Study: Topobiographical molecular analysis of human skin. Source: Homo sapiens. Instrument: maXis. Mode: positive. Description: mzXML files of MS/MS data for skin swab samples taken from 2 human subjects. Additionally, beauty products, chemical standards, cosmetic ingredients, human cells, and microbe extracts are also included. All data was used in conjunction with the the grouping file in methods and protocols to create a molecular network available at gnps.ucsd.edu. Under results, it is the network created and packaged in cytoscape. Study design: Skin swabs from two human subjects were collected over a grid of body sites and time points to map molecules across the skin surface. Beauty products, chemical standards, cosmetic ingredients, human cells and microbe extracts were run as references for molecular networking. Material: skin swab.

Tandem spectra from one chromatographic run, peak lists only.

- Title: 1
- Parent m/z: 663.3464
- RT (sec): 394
#,M/Z,Abundance
1,126.9421,17
2,133.0922,16
3,142.9384,27
4,143.0851,15
5,170.0077,15
6,175.0029,15
7,186.1260,17
8,199.1683,19
9,211.0462,17
10,221.1461,15
11,239.0837,20
12,283.1121,23
13,288.1960,15
14,315.2965,15
15,337.1061,37
16,353.1513,15
17,365.1408,17
18,371.1557,15
19,543.3894,100
20,544.3183,16
21,544.3954,30
22,568.8412,15
23,629.9059,18
24,642.5096,19
25,643.4849,15
26,659.5096,28
27,660.5167,48
28,660.7443,18

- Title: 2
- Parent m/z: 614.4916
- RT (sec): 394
#,M/Z,Abundance
1,115.0765,8
2,127.1483,8
3,167.1013,8
4,187.0303,8
5,205.0215,8
6,221.1356,8
7,279.2050,11
8,281.2508,9
9,283.1723,11
10,299.2560,9
11,315.2882,11
12,327.1907,8
13,337.1003,13
14,353.2266,8
15,368.1550,9
16,372.0985,9
17,415.2513,17
18,416.0644,8
19,416.2469,9
20,426.1374,8
21,439.7179,8
22,473.2918,9
23,527.3029,8
24,547.3448,8
25,597.4579,45
26,598.4625,25
27,599.4730,11
28,614.4836,100

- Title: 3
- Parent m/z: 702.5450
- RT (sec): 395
#,M/Z,Abundance
1,117.0922,3
2,133.0839,6
3,177.1098,5
4,219.1196,2
5,221.1319,3
6,265.1709,3
7,271.2651,2
8,283.1671,2
9,309.1926,2
10,315.2846,3
11,337.1029,2
12,361.8649,2
13,365.1322,5
14,397.2406,2
15,459.2772,2
16,487.9978,2
17,503.3006,2
18,587.4084,3
19,597.4681,2
20,598.4600,2
21,605.4214,21
22,606.4299,6
23,607.4341,2
24,625.3950,2
25,685.5047,17
26,686.5112,7
27,687.5218,2
28,702.5355,100

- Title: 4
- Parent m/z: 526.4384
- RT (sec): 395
#,M/Z,Abundance
1,117.0944,8
2,133.0882,22
3,171.1034,7
4,177.1144,16
5,183.2074,14
6,188.1031,8
7,199.1225,14
8,221.1399,16
9,226.1321,7
10,227.1288,11
11,229.1828,7
12,239.1480,9
13,243.1513,11
14,265.1650,23
15,296.1994,7
16,315.2865,9
17,327.2017,29
18,328.2036,20
19,343.3418,8
20,350.1873,9
21,428.2578,7
22,429.2581,7
23,439.3094,8
24,507.3814,11
25,509.4055,100
26,509.8141,7
27,510.4051,37
28,523.3350,12

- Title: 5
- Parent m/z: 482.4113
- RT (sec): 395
#,M/Z,Abundance
1,118.0969,5
2,133.0871,26
3,146.0925,5
4,155.0968,6
5,177.1116,18
6,178.1179,5
7,195.1206,9
8,199.1290,5
9,207.0592,5
10,208.1391,6
11,221.1394,9
12,225.9617,5
13,250.1412,5
14,252.9665,6
15,265.1661,11
16,283.1740,26
17,284.1805,14
18,309.1898,5
19,315.2822,8
20,346.6580,5
21,371.6653,5
22,391.9934,5
23,405.1749,5
24,445.3557,5
25,465.3776,100
26,466.3815,26
27,467.3799,6
28,477.6574,6

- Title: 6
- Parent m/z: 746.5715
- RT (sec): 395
#,M/Z,Abundance
1,105.0282,3
2,131.0722,3
3,133.0869,6
4,177.1155,3
5,194.1221,3
6,204.1457,3
7,205.0984,3
8,205.1411,3
9,219.1225,4
10,265.1716,3
11,271.2660,3
12,278.0866,3
13,284.1735,3
14,315.2884,4
15,316.3317,3
16,398.2534,3
17,504.3030,3
18,542.0690,3
19,548.3407,4
20,553.4410,3
21,649.4532,12
22,650.4565,6
23,651.4570,4
24,729.5353,11
25,730.5386,4
26,731.5325,4
27,744.5493,3
28,746.5622,100

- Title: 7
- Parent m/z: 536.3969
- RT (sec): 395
#,M/Z,Abundance
1,89.0619,5
2,102.0661,5
3,103.0732,4
4,133.0863,6
5,179.1246,4
6,181.1178,5
7,187.0929,5
8,210.1086,4
9,227.1288,5
10,321.1697,4
11,334.1974,4
12,337.1057,7
13,365.1589,7
14,375.2423,5
15,428.2492,5
16,428.2736,5
17,436.7749,8
18,439.2561,4
19,439.7679,4
20,516.8456,5
21,519.3210,6
22,527.8756,58
23,528.3795,9
24,528.8790,7
25,529.9221,5
26,530.3482,10
27,533.3973,10
28,536.3896,100

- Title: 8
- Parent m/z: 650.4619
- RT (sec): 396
#,M/Z,Abundance
1,114.0954,30
2,116.0576,31
3,155.1042,29
4,157.0988,27
5,185.0940,30
6,186.0799,27
7,208.1391,33
8,233.0638,29
9,240.1278,38
10,264.8309,31
11,282.2497,30
12,285.1597,30
13,303.1204,27
14,331.1296,34
15,337.1036,100
16,337.1522,30
17,338.1097,56
18,349.1723,29
19,417.3144,29
20,481.2663,49
21,497.3532,30
22,563.3539,37
23,579.2732,31
24,617.0552,29
25,646.5033,33
26,647.0786,34
27,647.4928,75
28,648.9315,41

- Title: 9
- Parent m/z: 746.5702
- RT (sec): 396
#,M/Z,Abundance
1,111.0599,2
2,133.0830,4
3,141.1132,2
4,177.1149,5
5,221.1385,4
6,224.9794,2
7,243.1657,4
8,249.1766,2
9,272.2688,2
10,283.2738,2
11,300.1576,2
12,315.2888,3
13,350.0680,2
14,355.2764,2
15,372.2364,2
16,390.1768,2
17,415.2414,2
18,547.3283,3
19,631.4346,7
20,649.4506,27
21,650.4451,10
22,651.4656,3
23,665.4294,3
24,694.9827,2
25,729.5381,9
26,730.5508,6
27,744.4285,3
28,746.5641,100

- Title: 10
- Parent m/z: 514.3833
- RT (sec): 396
#,M/Z,Abundance
1,89.0590,2
2,133.0867,8
3,177.1119,3
4,245.1425,2
5,254.1377,3
6,257.2464,3
7,265.1658,3
8,298.7504,3
9,301.2704,3
10,327.1985,5
11,406.2475,4
12,414.7575,9
13,415.2649,4
14,415.7610,3
15,417.2369,5
16,425.7186,3
17,495.3883,24
18,496.3934,12
19,497.3917,4
20,505.8632,14
21,506.3629,15
22,506.8587,6
23,507.3680,4
24,507.8632,2
25,508.3442,8
26,508.8415,5
27,512.4145,100
28,514.3782,40

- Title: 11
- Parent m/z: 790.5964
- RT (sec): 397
#,M/Z,Abundance
1,117.0938,5
2,125.0985,3
3,133.0838,6
4,145.1256,3
5,162.1171,3
6,177.1106,3
7,221.1335,3
8,255.1212,3
9,266.1686,2
10,271.2625,3
11,309.1870,5
12,355.7863,3
13,391.2771,3
14,397.2394,3
15,415.7398,3
16,552.3515,3
17,596.2292,3
18,603.3870,3
19,674.6197,3
20,675.4564,4
21,690.3101,3
22,693.4762,25
23,694.4747,6
24,695.4799,3
25,773.5641,8
26,774.5659,11
27,775.5681,3
28,790.5876,100

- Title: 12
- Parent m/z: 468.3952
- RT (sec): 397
#,M/Z,Abundance
1,117.0887,2
2,133.0863,27
3,151.0952,5
4,155.0990,5
5,177.1128,17
6,195.1268,2
7,213.2231,7
8,221.1395,12
9,243.1532,6
10,257.2478,13
11,265.1649,3
12,283.1751,33
13,284.1792,8
14,285.1746,2
15,301.2729,8
16,302.2805,3
17,309.1888,4
18,362.2249,15
19,362.7238,9
20,370.7381,7
21,371.2354,3
22,407.3316,3
23,446.1742,3
24,451.3627,100
25,452.3686,27
26,453.3702,4
27,462.3362,3
28,462.8297,3

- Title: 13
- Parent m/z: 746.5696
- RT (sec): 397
#,M/Z,Abundance
1,133.0862,5
2,183.2135,3
3,195.1178,3
4,214.1305,3
5,239.0691,3
6,265.1680,3
7,309.1915,3
8,315.2894,3
9,337.1113,3
10,353.2098,4
11,396.0543,3
12,413.1335,3
13,502.2379,3
14,504.2940,3
15,530.7324,3
16,547.3347,7
17,548.3436,3
18,631.4290,7
19,635.0226,3
20,649.4490,24
21,650.4488,12
22,671.5037,4
23,729.5392,12
24,730.5462,8
25,732.3715,3
26,732.6459,3
27,744.5926,3
28,746.5612,100

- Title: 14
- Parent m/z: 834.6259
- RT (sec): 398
#,M/Z,Abundance
1,117.0694,2
2,129.0903,2
3,138.0924,2
4,177.1143,2
5,183.2181,4
6,232.1298,2
7,251.9935,2
8,287.2248,2
9,309.1951,2
10,316.2822,2
11,319.9345,3
12,354.2243,2
13,383.1595,2
14,386.0604,2
15,401.1828,2
16,504.5307,2
17,528.3031,2
18,631.2706,2
19,640.9231,2
20,734.5325,4
21,737.4999,19
22,738.4985,10
23,739.5147,5
24,817.5875,5
25,818.5869,5
26,824.3926,2
27,831.3284,2
28,834.6143,100

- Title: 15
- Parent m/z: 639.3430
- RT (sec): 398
#,M/Z,Abundance
1,117.0879,3
2,119.0885,4
3,133.0874,10
4,141.9766,4
5,149.0243,3
6,157.1262,4
7,175.0003,3
8,177.1132,11
9,181.1900,4
10,199.1234,5
11,219.1343,3
12,220.1243,4
13,239.1521,3
14,287.1743,4
15,298.2662,4
16,311.2507,3
17,333.8122,4
18,365.1907,4
19,370.2446,4
20,397.2382,4
21,452.2420,4
22,459.2852,12
23,460.2918,4
24,472.2697,4
25,582.6755,3
26,584.1979,3
27,605.3702,3
28,639.3349,100

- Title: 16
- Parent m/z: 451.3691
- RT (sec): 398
#,M/Z,Abundance
1,99.1174,10
2,133.0857,100
3,155.0987,9
4,166.0915,11
5,168.1087,9
6,177.1140,58
7,183.2103,11
8,188.1018,12
9,199.1252,12
10,210.1151,22
11,213.2193,17
12,221.1375,14
13,222.1337,8
14,232.1335,8
15,239.1486,10
16,243.1566,10
17,254.1394,9
18,257.2454,20
19,265.1643,9
20,279.7103,13
21,283.1758,40
22,340.2144,12
23,340.7091,16
24,351.1995,17
25,351.7034,15
26,377.2149,8
27,413.1903,8
28,451.3644,59

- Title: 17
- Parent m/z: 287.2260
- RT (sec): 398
#,M/Z,Abundance
1,111.0244,4
2,111.1168,100
3,112.1196,13
4,129.1265,5
5,180.0759,5
6,184.1675,5
7,199.1688,17
8,200.0054,5
9,200.1747,4
10,285.2831,3

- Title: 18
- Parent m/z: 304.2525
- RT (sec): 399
#,M/Z,Abundance
1,111.1174,100
2,112.1211,16
3,199.1690,49
4,200.1722,6
5,233.0679,2

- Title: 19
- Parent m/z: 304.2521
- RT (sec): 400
#,M/Z,Abundance
1,107.0715,3
2,111.1171,100
3,112.1205,7
4,113.0600,3
5,131.0312,3
6,145.0827,3
7,163.0323,3
8,178.8985,3
9,199.1691,28
10,200.1701,11
11,201.1654,2
12,215.0654,3
13,284.1333,3

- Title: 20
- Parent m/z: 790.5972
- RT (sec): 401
#,M/Z,Abundance
1,117.0903,1
2,133.0841,2
3,149.0583,1
4,161.1138,1
5,177.1108,2
6,195.0568,1
7,221.1381,2
8,261.1167,1
9,265.1587,1
10,283.2605,1
11,315.2901,2
12,319.6643,1
13,341.1939,2
14,342.1953,1
15,353.2122,2
16,353.2484,1
17,375.2461,1
18,428.2618,1
19,547.3373,1
20,601.2696,1
21,661.2764,2
22,768.2523,1
23,773.5590,9
24,774.5676,5
25,775.5819,2
26,786.4670,1
27,788.5800,1
28,790.5878,100

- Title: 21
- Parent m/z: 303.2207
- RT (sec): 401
#,M/Z,Abundance
1,99.0085,3
2,111.1167,65
3,112.1182,9
4,125.1319,3
5,127.0070,3
6,127.1549,3
7,135.0244,3
8,145.0859,100
9,146.0893,8
10,155.0687,7
11,159.1388,3
12,173.0802,7
13,175.0844,3
14,191.0942,4
15,199.1686,35
16,200.0784,3
17,200.1733,4
18,201.1474,17
19,202.1552,3
20,219.1616,4
21,231.1645,3
22,250.1631,3
23,280.8984,3
24,281.6920,3
25,284.2840,3
26,301.1091,3
27,301.1436,2

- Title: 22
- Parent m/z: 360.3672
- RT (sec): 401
#,M/Z,Abundance
1,91.0556,3
2,92.0587,1
3,100.9947,2
4,105.0338,4
5,109.0971,2
6,119.0017,1
7,127.9836,2
8,145.0849,1
9,163.0748,11
10,164.0734,1
11,165.0847,1
12,192.0804,1
13,211.2570,2
14,221.1372,1
15,250.0971,2
16,253.2480,1
17,255.0324,2
18,263.0962,2
19,264.2455,1
20,268.2997,3
21,269.2993,2
22,301.1425,2
23,301.2091,1
24,302.1484,2
25,360.3625,100

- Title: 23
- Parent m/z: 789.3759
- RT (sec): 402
#,M/Z,Abundance
1,111.0429,5
2,115.0872,3
3,123.1185,3
4,129.0890,9
5,133.0901,4
6,235.1413,3
7,271.2628,3
8,315.2950,6
9,341.1871,6
10,343.0839,3
11,352.7179,4
12,353.2130,5
13,383.2090,4
14,385.2052,5
15,447.1552,5
16,489.1703,3
17,562.7452,3
18,575.2245,3
19,592.3713,3
20,661.2825,5
21,703.2912,3
22,704.2778,3
23,704.3243,4
24,773.5647,17
25,773.7725,3
26,774.5686,5
27,786.4417,3
28,789.3669,100

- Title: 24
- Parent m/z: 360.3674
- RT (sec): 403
#,M/Z,Abundance
1,91.0551,4
2,105.0327,3
3,107.0428,2
4,163.0744,12
5,164.0824,3
6,203.0677,1
7,211.0723,2
8,211.1618,1
9,215.1209,2
10,217.0791,1
11,263.2415,1
12,268.2994,5
13,269.3014,2
14,271.1515,1
15,309.2328,1
16,310.7660,1
17,317.8542,1
18,345.2270,1
19,353.8354,1
20,360.3629,100

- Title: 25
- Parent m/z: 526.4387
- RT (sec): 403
#,M/Z,Abundance
1,91.0581,3
2,117.0901,4
3,133.0843,19
4,177.1115,17
5,183.2082,4
6,213.1600,3
7,221.1357,14
8,239.1488,4
9,240.1525,3
10,265.1616,3
11,271.2629,6
12,283.1754,6
13,309.1995,5
14,315.2904,6
15,324.3702,3
16,325.1933,4
17,327.2016,80
18,328.2031,13
19,362.2206,3
20,419.2134,3
21,421.3525,4
22,423.3513,3
23,465.3738,5
24,494.3312,3
25,509.4046,100
26,510.4096,36
27,511.4093,8
28,512.4168,3

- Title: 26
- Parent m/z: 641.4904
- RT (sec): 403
#,M/Z,Abundance
1,113.1376,8
2,131.0722,13
3,133.0877,39
4,161.1173,8
5,177.1136,28
6,183.2001,13
7,190.1182,8
8,214.1454,7
9,221.1389,11
10,265.1635,14
11,271.2646,17
12,309.1911,8
13,315.2906,17
14,322.9109,8
15,325.1981,100
16,326.2075,18
17,327.2008,12
18,337.1067,44
19,338.1056,17
20,341.1764,17
21,354.1534,8
22,371.2324,10
23,441.2971,9
24,459.2792,21
25,460.2802,8
26,597.4521,8
27,638.4205,17
28,641.4839,73

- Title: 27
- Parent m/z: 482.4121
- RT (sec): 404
#,M/Z,Abundance
1,133.0863,20
2,134.0892,5
3,135.0917,2
4,177.1133,18
5,183.2116,4
6,184.2087,3
7,195.1222,5
8,221.1384,6
9,239.1490,4
10,271.2608,5
11,283.1751,82
12,284.1784,14
13,285.1852,3
14,315.2892,9
15,465.3784,100
16,466.3840,29
17,467.3824,9
18,482.4062,44

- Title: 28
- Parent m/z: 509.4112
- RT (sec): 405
#,M/Z,Abundance
1,111.1166,9
2,113.1334,9
3,117.0922,18
4,133.0860,73
5,134.0876,10
6,177.1103,49
7,178.1154,9
8,183.2119,11
9,214.1152,12
10,221.1373,24
11,228.2478,10
12,239.1478,26
13,245.0483,9
14,255.2312,23
15,265.1637,10
16,271.2612,19
17,277.1525,10
18,283.1765,15
19,291.2316,11
20,309.1919,14
21,315.2912,19
22,327.2027,100
23,328.2022,26
24,451.2109,14
25,465.3746,14
26,467.1699,10
27,485.8092,12
28,509.4040,85

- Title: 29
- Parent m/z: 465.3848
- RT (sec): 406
#,M/Z,Abundance
1,112.0869,10
2,117.0866,6
3,133.0861,76
4,135.1250,8
5,177.1116,39
6,178.1106,9
7,183.2098,26
8,195.1201,14
9,211.2079,6
10,219.1372,6
11,221.1352,25
12,227.2320,8
13,239.1468,22
14,240.1499,6
15,241.1579,6
16,255.2326,10
17,271.2659,9
18,274.1420,6
19,283.1754,100
20,284.1760,22
21,315.2873,8
22,387.2222,9
23,421.3502,27
24,425.2281,6
25,432.3613,6
26,451.3637,8
27,463.3419,8
28,465.3794,52

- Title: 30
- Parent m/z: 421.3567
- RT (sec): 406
#,M/Z,Abundance
1,111.0097,7
2,113.1312,10
3,123.0413,7
4,133.0862,45
5,139.0030,8
6,140.0039,7
7,141.1147,12
8,151.0992,8
9,157.0120,11
10,158.0147,7
11,177.1133,26
12,183.2083,17
13,185.0775,18
14,195.1221,11
15,213.0698,8
16,214.0916,12
17,217.0281,10
18,227.2306,9
19,239.1490,100
20,240.1571,7
21,251.1421,7
22,259.1544,26
23,273.0923,15
24,329.1639,11
25,347.1764,8
26,377.3272,7
27,419.1359,8
28,421.3553,22

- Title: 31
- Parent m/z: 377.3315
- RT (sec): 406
#,M/Z,Abundance
1,89.0563,9
2,107.0686,8
3,133.0849,28
4,134.0870,7
5,151.0944,13
6,177.1134,7
7,183.2067,7
8,188.1059,10
9,195.1221,100
10,196.1248,11
11,197.1254,6
12,199.0280,8
13,227.2386,6
14,233.2398,6
15,256.1990,8
16,271.2692,7
17,357.2355,8
18,375.2504,6
19,377.3269,21

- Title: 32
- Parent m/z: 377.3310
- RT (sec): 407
#,M/Z,Abundance
1,107.0721,9
2,119.0907,4
3,125.0208,5
4,133.0576,4
5,133.0849,32
6,134.0893,4
7,149.0195,4
8,150.1015,4
9,151.0960,9
10,177.1120,12
11,179.1113,5
12,195.0957,4
13,195.1235,100
14,195.1568,4
15,196.1294,10
16,203.1839,4
17,243.0573,5
18,263.8999,4
19,271.2585,3
20,320.1373,4
21,333.2905,3
22,334.3028,4

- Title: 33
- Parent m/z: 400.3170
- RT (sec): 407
#,M/Z,Abundance
1,102.1067,4
2,111.0077,13
3,129.0176,43
4,139.0040,29
5,140.0054,4
6,157.0123,44
7,167.0268,4
8,177.1133,4
9,185.0806,94
10,186.0812,9
11,203.0928,4
12,210.1230,4
13,213.0741,33
14,217.0352,29
15,221.1432,4
16,259.1548,100
17,260.1564,6
18,269.1393,8
19,273.0958,17
20,287.1465,9
21,299.1494,4
22,305.1591,5
23,329.1589,5
24,359.1319,5
25,361.2224,15
26,363.9518,4
27,390.1534,4
28,398.2970,6

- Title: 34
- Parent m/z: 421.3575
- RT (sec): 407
#,M/Z,Abundance
1,111.0076,22
2,112.0111,11
3,129.0182,53
4,133.0866,58
5,134.0892,19
6,139.0014,40
7,141.1109,10
8,149.0219,9
9,157.0127,49
10,177.1096,22
11,185.0808,55
12,195.1202,10
13,213.0744,31
14,214.0801,11
15,217.0359,45
16,231.1072,10
17,239.1484,100
18,240.1520,21
19,259.1524,51
20,260.1638,25
21,269.1400,44
22,273.0974,41
23,287.1445,16
24,329.1595,38
25,361.2216,18
26,365.1914,17
27,401.1909,9
28,421.3525,36

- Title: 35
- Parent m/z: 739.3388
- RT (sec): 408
#,M/Z,Abundance
1,179.1406,7
2,235.1231,6
3,245.0607,6
4,262.1394,7
5,281.1371,6
6,281.2385,6
7,283.2643,8
8,309.1383,7
9,337.1059,58
10,338.1070,27
11,365.1875,8
12,383.1985,6
13,399.2221,6
14,408.4672,7
15,425.2141,100
16,426.2118,22
17,427.2145,6
18,427.2483,4
19,459.2453,6
20,465.7357,8
21,483.3753,6
22,539.1290,6
23,562.7501,6
24,671.8757,7
25,715.1331,7
26,721.9814,6
27,727.5694,6
28,737.4829,10

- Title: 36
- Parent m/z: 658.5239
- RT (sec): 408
#,M/Z,Abundance
1,126.1325,6
2,127.1460,14
3,133.0857,22
4,177.1099,16
5,183.2096,12
6,221.1422,8
7,222.1436,6
8,227.1917,6
9,265.1604,13
10,271.2640,15
11,283.1723,7
12,309.1893,7
13,325.2014,6
14,360.3198,6
15,371.1136,6
16,397.2500,11
17,415.2578,9
18,421.3494,11
19,441.2719,6
20,459.2820,46
21,460.2795,12
22,461.2791,6
23,535.4171,6
24,597.4612,12
25,637.0084,6
26,641.4832,100
27,642.4853,42
28,643.4866,18

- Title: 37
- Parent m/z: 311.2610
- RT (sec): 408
#,M/Z,Abundance
1,105.0303,51
2,112.1185,53
3,123.0854,47
4,249.1674,42
5,273.8788,47
6,279.2216,56
7,309.1351,31
8,309.2050,100

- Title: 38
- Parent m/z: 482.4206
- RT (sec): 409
#,M/Z,Abundance
1,127.1483,3
2,133.0861,18
3,134.0882,2
4,177.1106,14
5,178.1158,3
6,183.2100,9
7,184.2129,3
8,221.1377,4
9,222.1367,4
10,229.1528,2
11,239.1459,4
12,240.1309,2
13,251.9021,2
14,269.8598,2
15,283.1751,62
16,284.1767,6
17,285.1833,2
18,315.2859,7
19,399.3145,3
20,417.3145,2
21,421.3505,3
22,425.2268,2
23,453.0670,2
24,465.3773,100
25,466.3793,31
26,467.3825,9
27,479.2390,3
28,480.2315,3

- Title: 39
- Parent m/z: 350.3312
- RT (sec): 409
#,M/Z,Abundance
1,95.0547,6
2,113.1312,5
3,133.0862,20
4,135.1181,5
5,141.1699,5
6,151.0967,100
7,151.1385,5
8,152.0979,19
9,160.1210,5
10,183.2094,11
11,184.2214,7
12,227.2396,9
13,235.9592,6
14,272.2755,5
15,333.2999,30
16,334.2907,5

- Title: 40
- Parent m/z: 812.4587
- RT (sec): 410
#,M/Z,Abundance
1,109.1007,7
2,129.0700,8
3,129.0892,7
4,144.0642,7
5,167.1424,7
6,184.0737,7
7,188.1386,8
8,192.9964,8
9,215.1264,9
10,238.1110,8
11,241.0313,8
12,337.1012,7
13,355.2790,7
14,365.2030,9
15,470.2560,7
16,511.2555,17
17,538.3006,14
18,577.7286,7
19,579.2941,7
20,594.6189,9
21,597.3369,7
22,640.3243,7
23,683.3699,12
24,733.4103,8
25,751.4156,8
26,793.3879,7
27,809.5462,8
28,812.4489,100

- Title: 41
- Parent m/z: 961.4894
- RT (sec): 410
#,M/Z,Abundance
1,111.0443,8
2,129.0918,7
3,134.0870,5
4,165.0184,5
5,197.1114,7
6,215.1251,6
7,255.1100,6
8,261.0852,4
9,323.1841,7
10,341.1928,15
11,342.1938,4
12,365.1843,6
13,383.2040,6
14,476.1898,4
15,515.1908,4
16,575.2010,5
17,617.2626,5
18,619.2747,14
19,661.2798,15
20,662.2828,6
21,833.3856,5
22,875.4044,7
23,876.4272,5
24,923.5007,6
25,957.5178,6
26,958.1989,4
27,959.7875,5
28,961.4783,100

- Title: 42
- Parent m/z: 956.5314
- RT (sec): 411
#,M/Z,Abundance
1,111.0456,54
2,129.0550,56
3,129.0892,37
4,175.0028,33
5,179.1113,21
6,215.1300,41
7,261.0756,66
8,301.2003,20
9,323.1799,27
10,343.2039,39
11,347.2801,25
12,381.2937,20
13,383.1925,22
14,385.1780,22
15,401.3182,20
16,447.7925,23
17,475.1954,26
18,537.3064,25
19,601.5227,28
20,661.2928,24
21,775.3885,27
22,833.3909,62
23,875.4019,56
24,910.7305,21
25,921.4749,44
26,937.7963,25
27,939.5063,23
28,956.5192,100

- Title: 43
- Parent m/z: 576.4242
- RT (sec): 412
#,M/Z,Abundance
1,123.0788,7
2,133.0851,7
3,139.0144,6
4,146.0876,6
5,177.1159,7
6,189.1079,6
7,190.0276,7
8,250.8743,6
9,269.1971,6
10,283.2675,5
11,287.1540,6
12,337.1032,5
13,350.2020,6
14,353.1960,6
15,367.1333,6
16,403.2368,6
17,494.1835,6
18,500.2526,6
19,526.3763,7
20,531.3727,5
21,556.4431,6
22,566.8796,6
23,573.2357,6
24,574.4615,5
25,576.4157,100

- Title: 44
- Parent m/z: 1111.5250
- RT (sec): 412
#,M/Z,Abundance
1,111.0453,85
2,129.0542,52
3,175.0014,42
4,189.0887,42
5,235.0987,44
6,261.0771,52
7,279.0986,40
8,301.2007,100
9,313.1466,40
10,323.1931,46
11,407.1582,40
12,516.2310,42
13,519.1142,38
14,533.2407,58
15,601.2537,42
16,637.1285,42
17,661.2613,35
18,661.3038,38
19,700.6971,60
20,747.3418,50
21,751.5583,42
22,811.3036,46
23,937.1143,42
24,1025.4312,75
25,1043.4233,40
26,1053.4337,40
27,1072.5366,58
28,1108.4663,35

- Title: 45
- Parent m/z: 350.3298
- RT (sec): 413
#,M/Z,Abundance
1,127.1457,6
2,128.1594,7
3,133.0871,16
4,151.0976,100
5,152.0983,11
6,154.1006,6
7,183.2122,5
8,184.2133,5
9,233.1548,6
10,248.8286,7
11,308.0730,6
12,309.1997,6
13,314.1009,5
14,318.2370,7
15,330.1571,5
16,333.2965,14
17,334.3101,6
18,335.3105,7

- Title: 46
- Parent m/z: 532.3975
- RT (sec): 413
#,M/Z,Abundance
1,98.1007,7
2,125.9785,9
3,131.0676,8
4,137.1337,8
5,156.0614,8
6,165.0899,8
7,187.1473,8
8,213.0467,8
9,292.0872,8
10,312.1940,7
11,330.2072,8
12,418.2328,7
13,465.7786,7
14,488.8723,9
15,507.1467,8
16,529.3417,22
17,530.3639,13
18,532.3900,100

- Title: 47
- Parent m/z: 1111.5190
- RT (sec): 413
#,M/Z,Abundance
1,111.0453,4
2,128.0578,4
3,176.0143,5
4,193.0130,6
5,250.9216,4
6,261.0846,5
7,267.1136,4
8,274.1750,5
9,280.0461,5
10,343.2129,5
11,344.9056,4
12,452.2464,4
13,469.1530,5
14,491.2310,5
15,534.2311,6
16,535.3963,4
17,618.0878,4
18,621.3049,4
19,706.3456,5
20,769.3049,8
21,811.3151,8
22,1025.4255,6
23,1026.4277,11
24,1027.4668,7
25,1094.1903,4
26,1107.6703,4
27,1108.9316,4
28,1111.5057,100

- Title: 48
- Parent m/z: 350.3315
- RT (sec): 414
#,M/Z,Abundance
1,107.0702,6
2,114.1368,4
3,119.0876,5
4,127.1641,3
5,133.0883,17
6,135.1713,3
7,151.0969,100
8,152.1016,20
9,183.2102,8
10,185.1131,3
11,202.1594,3
12,333.3017,31
13,334.3091,3

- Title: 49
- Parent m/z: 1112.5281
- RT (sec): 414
#,M/Z,Abundance
1,111.0433,28
2,111.0789,30
3,215.1210,28
4,261.0793,36
5,261.1619,30
6,262.0784,26
7,291.1639,31
8,301.1991,25
9,321.1628,24
10,337.1058,26
11,345.2161,24
12,365.1554,40
13,447.1614,25
14,482.3141,25
15,539.2565,44
16,547.2848,26
17,665.2130,30
18,675.1267,25
19,688.3409,28
20,705.3481,25
21,720.6417,25
22,911.5954,25
23,983.4135,34
24,984.4467,43
25,1025.4321,100
26,1026.4473,39
27,1053.3896,30
28,1109.5614,48

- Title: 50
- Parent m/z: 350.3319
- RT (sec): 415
#,M/Z,Abundance
1,89.0601,2
2,113.1344,4
3,119.0861,2
4,121.0996,4
5,122.0971,2
6,127.1461,2
7,133.0871,13
8,134.0917,2
9,137.1316,2
10,140.1114,2
11,141.1795,2
12,145.1018,2
13,151.0970,100
14,152.0979,8
15,163.1543,2
16,183.2127,8
17,195.1319,3
18,223.1969,2
19,227.0900,2
20,253.1564,2
21,265.2162,2
22,271.2563,2
23,320.8707,2
24,323.8728,2
25,333.3008,23
26,334.3022,3
27,335.3012,3

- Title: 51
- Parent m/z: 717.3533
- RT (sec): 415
#,M/Z,Abundance
1,143.1137,6
2,209.1242,6
3,240.1927,6
4,271.1646,7
5,275.2098,6
6,283.1859,6
7,283.2643,4
8,311.1891,4
9,312.1806,10
10,329.1430,6
11,359.9464,5
12,365.1364,8
13,420.2807,6
14,430.1156,6
15,452.2235,5
16,495.2452,6
17,528.6783,6
18,545.7369,6
19,547.2708,6
20,618.2958,6
21,652.3646,6
22,665.7882,6
23,710.9501,5
24,714.9261,7
25,715.2611,6
26,717.3458,100
